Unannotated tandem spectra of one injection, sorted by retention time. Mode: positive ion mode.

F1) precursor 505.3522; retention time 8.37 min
strong (>30%): 242.1127 268.2325 279.8320 322.8224 464.3601 469.3879 481.3785 489.4209 500.6541 503.8127 505.3502
medium (5-30%): 151.1005 217.1392 222.1455 258.0971 320.8609 340.1615 388.9301 479.3351 487.7588 487.8246 489.3263

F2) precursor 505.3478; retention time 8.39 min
strong (>30%): 505.3509
medium (5-30%): 80.9489 109.0709 109.1083 167.1100 184.8888 193.1256 203.1566 208.1655 210.9165 309.2806 328.3033 377.2154 387.2503 407.3380 433.7807 448.7087 467.1748 467.3681 470.3382 472.3883 503.5363

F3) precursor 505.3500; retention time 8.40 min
strong (>30%): 505.3514
medium (5-30%): 87.0850 95.0859 107.0808 142.0878 147.1172 151.1618 172.1157 184.9024 187.8688 223.0890 242.8435 243.1720 260.1743 274.8038 281.2741 309.2738 365.1440 373.7603 379.8108 467.1794 469.3820

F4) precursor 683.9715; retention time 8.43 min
strong (>30%): 108.0849 127.0755 146.0918 167.1060 175.1384 183.0983 186.1153 186.9869 221.1335 227.1273 243.1471 325.2704 358.2705 413.2112 445.2666 481.3484 531.3672 533.4222 597.3659 628.5623 681.5060 683.9681

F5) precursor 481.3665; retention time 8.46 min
strong (>30%): 113.1379 239.1522 452.4978 479.3580 481.3606
medium (5-30%): 109.0978 149.0232 184.8859 190.9025 282.8161 320.8715 323.9484 325.2701 382.3405 412.7318 435.3695 436.2848 443.3429 462.4172 463.7220 467.3206 479.3258

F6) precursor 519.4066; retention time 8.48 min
strong (>30%): 76.0777 115.1150 117.0936 137.1316 173.1584 223.0946 261.2106 298.7367 400.8837 498.7075 513.3663
medium (5-30%): 112.0809 252.1278 259.1680 264.2686 291.2085 299.7443 303.0402 459.3316 500.2047 505.4201 519.4083

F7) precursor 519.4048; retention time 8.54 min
strong (>30%): 115.1116 116.1173 117.0900 118.0945 163.1108 173.1514 185.1535 206.1338 212.1740 233.1736 243.1730 261.7152 262.2043 269.7158 272.1967 298.6817 313.2738 330.2580 402.7246 513.3682 513.8659 514.3708

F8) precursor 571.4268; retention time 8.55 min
strong (>30%): 151.1199 153.1329 156.0992 192.1211 201.0763 207.0988 211.1386 233.1281 262.2494 306.2705 399.2851 423.1475 429.2089 534.0598 562.9279 565.9832 568.5636 569.4048 569.4551 569.4930 571.4193 571.4265

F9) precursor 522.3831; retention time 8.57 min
strong (>30%): 115.1108 165.1126 185.1348 207.1028 214.1557 241.2073 244.1959 259.1171 279.7956 299.7446 311.3011 347.2858 381.3294 383.3092 405.3224 407.7834 423.3443 455.3740 483.3479 483.4003 513.3755 522.3878

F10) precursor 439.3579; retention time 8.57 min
strong (>30%): 111.1150 118.0860 171.1467 184.8857 185.8848 201.1132 231.0689 243.1656 301.2222 313.1910 385.2371 403.3197 422.3918 437.1367 439.3556
medium (5-30%): 164.1179 233.1678 253.1992 285.1916 399.9334

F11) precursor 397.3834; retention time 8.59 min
strong (>30%): 91.0509 95.0832 111.1192 147.1147 163.1516 165.9516 175.1456 176.1501 176.9732 184.8969 199.1446 223.0057 237.9887 238.9926 247.0904 278.0261 287.2716 293.2070 295.1436 344.2252 367.1866 397.3812

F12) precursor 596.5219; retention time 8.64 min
strong (>30%): 85.1021 114.1339 137.1015 139.1434 142.0900 161.0635 177.1224 181.0810 211.1302 223.1720 238.2525 262.2883 286.8154 311.1047 340.2819 359.2871 361.2000 449.2858 560.4976 561.4811 570.8752 579.5285

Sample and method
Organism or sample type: Homo sapiens
Instrument: maXis
Clinical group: healthy
Treatment: common beauty products applied
Time: week 5.5
Method: C18 positive ESI, maXis Q-TOF
Material: skin swab, Foot
Dataset: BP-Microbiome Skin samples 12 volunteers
